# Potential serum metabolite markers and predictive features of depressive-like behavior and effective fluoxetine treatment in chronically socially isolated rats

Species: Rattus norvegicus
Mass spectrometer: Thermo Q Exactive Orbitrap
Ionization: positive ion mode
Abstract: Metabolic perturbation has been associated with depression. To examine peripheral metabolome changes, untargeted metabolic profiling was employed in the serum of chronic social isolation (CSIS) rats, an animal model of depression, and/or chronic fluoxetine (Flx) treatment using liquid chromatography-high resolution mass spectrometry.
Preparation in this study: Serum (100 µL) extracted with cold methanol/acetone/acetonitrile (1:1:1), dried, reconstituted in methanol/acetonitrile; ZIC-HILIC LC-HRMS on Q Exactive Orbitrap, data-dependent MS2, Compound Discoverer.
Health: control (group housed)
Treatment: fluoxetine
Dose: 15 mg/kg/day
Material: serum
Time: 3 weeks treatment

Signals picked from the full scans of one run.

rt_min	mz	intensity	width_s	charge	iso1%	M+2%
8.34	823.5649	7.4e5	13	-	-	-
8.34	770.6000	3.5e5	13	-	-	-
8.34	60.0807	1.4e5	23	-	-	-
8.39	207.1123	1.1e6	10	-	-	-
8.39	104.1022	7.2e5	16	-	-	-
8.39	189.6399	5.0e5	10	-	-	-
8.39	84.5079	4.6e5	10	-	-	-
8.39	184.0726	3.4e5	17	-	-	-
8.45	168.0898	1.2e6	17	-	-	-
8.45	546.2812	1.2e6	26	1	24	-
8.45	748.5816	1.1e6	13	1	56	-
8.45	744.5876	8.3e5	13	-	-	-
8.45	522.2812	5.8e5	13	-	-	-
8.45	718.5722	5.3e5	13	-	-	-
8.45	790.6270	5.0e5	26	1	53	-
8.45	83.0567	3.9e5	23	-	-	-
8.45	83.0681	1.7e5	72	-	-	-
8.45	866.5878	1.6e5	13	-	-	-
8.45	130.5331	1.2e5	46	-	-	-
8.45	83.0501	1.2e5	47	-	-	-
8.50	706.5361	1.4e6	13	-	-	-
8.50	110.0198	1.2e6	39	-	-	-
8.50	842.5868	1.0e6	16	1	47	-
8.50	838.5564	6.9e5	13	1	50	-
8.50	143.1176	4.6e5	16	-	-	-
8.50	796.5444	3.7e5	16	-	-	-
8.50	224.0110	3.5e5	19	-	-	-
8.50	524.2968	1.7e5	13	-	-	-
8.50	131.5333	1.4e5	93	-	-	-
8.50	162.0759	1.1e5	43	-	-	-
8.50	180.9894	8.2e4	76	-	-	-
8.56	720.5875	1.4e6	13	-	-	-
8.56	858.5821	1.1e6	16	1	48	-
8.56	85.0282	1.1e6	10	-	-	-
8.56	144.1017	9.8e5	20	-	-	-
8.56	105.1039	8.0e5	13	-	-	-
8.56	205.1203	6.0e5	10	-	-	-
8.56	840.5709	4.9e5	16	1	58	-
8.56	145.0491	3.0e5	13	-	-	-
8.56	818.5869	2.5e5	20	-	-	-
8.61	120.0443	1.1e6	16	-	-	-
8.61	148.1329	9.5e5	16	-	-	-
8.61	856.5662	7.8e5	13	1	52	-
8.61	854.5508	6.3e5	13	1	38	-
8.61	87.0932	6.0e5	20	-	-	-
8.61	790.5561	5.8e5	23	1	36	-
8.61	828.5352	5.7e5	13	-	-	-
8.61	812.5390	3.9e5	13	-	-	-
8.61	75.0310	3.2e5	20	-	-	-
8.61	872.5592	2.4e5	16	-	-	-
8.66	132.1099	1.4e6	10	-	-	-
8.66	132.0912	7.6e5	13	-	-	-
8.66	874.5773	6.4e5	13	1	40	-
8.66	86.0984	6.3e5	20	-	-	-
8.66	132.1175	5.3e5	20	-	-	-
8.66	70.0650	4.8e5	10	-	-	-
8.66	132.1215	4.2e5	20	-	-	-
8.66	132.0838	4.2e5	16	-	-	-
8.66	870.5435	2.3e5	20	-	-	-
8.66	367.1493	7.6e4	16	-	-	-
8.72	207.0565	4.7e5	39	-	-	-
8.72	74.0963	4.3e5	43	-	-	-
8.72	125.0150	4.3e5	39	-	-	-
8.72	846.5446	4.0e5	16	1	45	-
8.72	166.0414	3.7e5	46	-	-	-
8.72	94.0524	3.5e5	166	-	-	-
8.72	220.0880	1.7e5	23	-	-	-
8.72	102.1275	1.0e5	29	-	-	-
8.77	229.1540	3.1e5	16	-	-	-
8.77	674.4365	2.7e5	13	-	-	-
8.77	342.3356	1.9e5	20	-	-	-
8.77	168.0385	1.6e5	33	-	-	-
8.83	80.0493	1.2e6	16	-	-	-
8.83	82.0650	1.0e6	13	-	-	-
8.83	827.6964	5.8e5	13	-	-	-
8.83	160.1329	4.8e5	23	-	-	-
8.83	132.0879	3.8e5	20	-	-	-
8.83	141.1230	3.4e5	16	-	-	-
8.83	86.0998	3.3e5	20	-	-	-
8.83	79.0415	1.3e5	20	-	-	-
8.83	132.0551	1.0e5	69	-	-	-
8.88	759.6343	1.3e6	10	1	43	-
8.88	783.6351	1.2e6	13	1	58	-
8.88	159.0910	1.1e6	16	-	-	-
8.88	757.6193	8.6e5	13	-	-	-
8.88	829.7118	3.4e5	13	1	27	-
8.88	829.6740	2.2e5	16	-	-	-
8.88	196.0166	1.1e5	16	-	-	-
8.94	262.1641	1.5e6	13	-	-	-
8.94	717.5881	1.4e6	13	-	-	-
8.94	123.0551	1.1e6	13	-	-	-
8.94	150.0581	1.0e6	33	-	-	-
8.94	622.4063	4.1e5	13	-	-	-
8.94	200.1275	3.8e5	16	-	-	-
8.94	67.0417	3.8e5	91	-	-	-
8.94	61.0285	1.6e5	52	-	-	-
8.99	130.0858	9.4e5	10	-	-	-
8.99	691.5649	6.2e5	10	-	-	-
8.99	209.0538	1.9e5	56	-	-	-
8.99	83.0803	1.6e5	36	-	-	-
